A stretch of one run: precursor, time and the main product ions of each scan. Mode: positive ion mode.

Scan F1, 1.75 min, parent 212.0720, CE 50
strong (>30%): 58.0651 150.0549
medium (5-30%): 59.0982 141.2761

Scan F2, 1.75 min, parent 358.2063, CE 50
strong (>30%): 56.2871 58.2194 67.0868 68.5001 71.3578 73.3570 78.7888 103.0386

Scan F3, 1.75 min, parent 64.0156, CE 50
strong (>30%): 43.1038 54.5902 54.8354 55.6795

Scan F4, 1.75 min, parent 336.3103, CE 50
strong (>30%): 81.5622 91.9212 204.8992 228.9874

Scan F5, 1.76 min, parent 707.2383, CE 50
strong (>30%): 87.0478 146.0769 558.1687 584.1553

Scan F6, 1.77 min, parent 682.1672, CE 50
strong (>30%): 71.8455 94.5725 138.3672

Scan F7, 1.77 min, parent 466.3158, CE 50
strong (>30%): 64.3481 83.2041 106.4664 188.5986 292.4943 315.9295

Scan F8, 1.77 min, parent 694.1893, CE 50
strong (>30%): 497.1418 498.1496 557.1624 616.1755
medium (5-30%): 482.1201 483.1264
weak (<5%): 468.1035 657.2030

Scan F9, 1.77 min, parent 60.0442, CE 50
strong (>30%): 43.0178 60.0443
weak (<5%): 42.0338

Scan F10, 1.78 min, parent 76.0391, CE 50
strong (>30%): 65.9647 76.0394

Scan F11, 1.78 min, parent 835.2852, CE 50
strong (>30%): 497.1416 498.1475 557.1601 616.1746
medium (5-30%): 94.9343 100.1145 379.0439 483.1224 612.2865

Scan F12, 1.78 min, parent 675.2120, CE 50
strong (>30%): 72.2128 94.6250 273.2422 402.1373

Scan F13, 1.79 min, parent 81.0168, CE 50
strong (>30%): 81.0169
medium (5-30%): 63.0064 65.9935
weak (<5%): 42.0337 64.0142

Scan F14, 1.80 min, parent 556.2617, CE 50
strong (>30%): 89.0599 99.0920 341.6716 365.8685 431.6613 460.1058 494.9875

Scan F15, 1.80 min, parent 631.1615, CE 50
strong (>30%): 75.9722 196.1193 302.0367 573.1567

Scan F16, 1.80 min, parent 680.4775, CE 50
strong (>30%): 73.0966 78.8036 94.4817 182.4662 228.4300 372.6666 506.4244

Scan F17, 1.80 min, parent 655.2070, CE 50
strong (>30%): 109.4849 181.9175 191.9535 417.9826

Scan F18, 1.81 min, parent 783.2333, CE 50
strong (>30%): 497.1419 498.1497 557.1627 616.1755
medium (5-30%): 483.1260
weak (<5%): 468.1017 469.1103 482.1169

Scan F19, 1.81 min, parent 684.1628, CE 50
strong (>30%): 521.1389 594.1714
medium (5-30%): 257.8811 261.7610 295.3504 383.2421 469.1154 492.3474 498.1519 579.1428 612.1782 638.1538 656.1707

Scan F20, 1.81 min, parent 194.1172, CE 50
strong (>30%): 135.0437 194.1177
medium (5-30%): 58.0651 98.9936 123.1379

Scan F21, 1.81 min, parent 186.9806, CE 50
strong (>30%): 43.5013 48.5162 50.9671 72.1996 109.5971 146.5676 156.3513

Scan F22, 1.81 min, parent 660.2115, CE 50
strong (>30%): 483.1248 484.1326 485.1425 497.1432 498.1506 499.1500 544.1569 557.1652 558.1735 616.1790 617.1788
medium (5-30%): 125.9651 345.0250 624.3766

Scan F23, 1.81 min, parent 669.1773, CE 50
strong (>30%): 194.4690 557.1660 616.1764

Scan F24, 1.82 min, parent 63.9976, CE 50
strong (>30%): 42.2835 51.1338 56.9314 57.8344

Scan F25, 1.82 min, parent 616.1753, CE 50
strong (>30%): 497.1416 498.1495 557.1625 616.1756
medium (5-30%): 482.1178 483.1260
weak (<5%): 467.0941 468.1017 471.1252 481.1096 496.1329

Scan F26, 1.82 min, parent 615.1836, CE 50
strong (>30%): 496.1497 497.1560 556.1707 615.1832
medium (5-30%): 467.1100 481.1272 482.1335 483.1355 495.1451 498.1490 557.1628
weak (<5%): 466.1022 468.1144 470.1288 480.1229 497.2503 542.1481 555.1628

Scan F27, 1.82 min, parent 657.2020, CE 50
strong (>30%): 399.4921 451.9612 467.4871 557.1586 612.2952

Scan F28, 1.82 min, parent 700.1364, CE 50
strong (>30%): 234.2247 409.9980 444.2600 615.0014

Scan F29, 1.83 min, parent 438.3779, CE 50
strong (>30%): 53.6397 79.7905 89.0593 94.7654

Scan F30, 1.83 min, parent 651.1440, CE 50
strong (>30%): 483.1248 497.1415 498.1491 541.1297 542.1434 557.1646 615.1716
medium (5-30%): 74.9812 98.9215 241.1848 482.1208

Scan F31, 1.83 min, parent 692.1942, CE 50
strong (>30%): 73.0968 165.9208 196.7812 495.1406 496.1517 497.1432 555.1695 614.1843

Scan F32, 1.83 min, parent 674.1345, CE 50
strong (>30%): 497.1411 498.1516 557.1646 616.1751
medium (5-30%): 181.9255 384.2151

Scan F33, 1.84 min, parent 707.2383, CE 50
strong (>30%): 81.4762 238.8667 359.4807 420.2266

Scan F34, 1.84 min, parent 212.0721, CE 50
strong (>30%): 150.0549
medium (5-30%): 58.0651 122.0596 124.1560

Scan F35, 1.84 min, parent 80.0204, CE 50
strong (>30%): 62.0141 63.9977 64.9971 65.0012 80.0203
medium (5-30%): 62.0103 63.0219

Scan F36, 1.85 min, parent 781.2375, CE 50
strong (>30%): 495.1471 496.1566 555.1655 614.1815
medium (5-30%): 575.9231 582.1838

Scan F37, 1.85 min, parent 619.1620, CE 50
strong (>30%): 499.1520 500.1515 501.1549 560.1715
medium (5-30%): 109.9520 471.1143 483.1218 484.1262 485.1273 486.1325 497.1351 498.1420 546.1589 558.1653 559.1669
weak (<5%): 188.0398 195.2005 310.3286 463.2827 470.1100

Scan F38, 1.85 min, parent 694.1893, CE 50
strong (>30%): 497.1420 498.1496 557.1624 616.1753
medium (5-30%): 483.1255
weak (<5%): 392.9624 401.8119 468.1003 471.1278 482.1191 497.2254 616.3021 657.2039

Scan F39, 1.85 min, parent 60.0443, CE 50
strong (>30%): 43.0178 60.0443
weak (<5%): 42.0337

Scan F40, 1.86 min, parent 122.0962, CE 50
strong (>30%): 122.0963
medium (5-30%): 94.0658

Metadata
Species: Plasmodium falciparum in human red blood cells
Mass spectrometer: Thermo Orbitrap Exploris 240
Material: red blood cells
Treatment: vehicle (DMSO)
Health: infected
Time: 8 h
Strain: PfD7-GFP
Sample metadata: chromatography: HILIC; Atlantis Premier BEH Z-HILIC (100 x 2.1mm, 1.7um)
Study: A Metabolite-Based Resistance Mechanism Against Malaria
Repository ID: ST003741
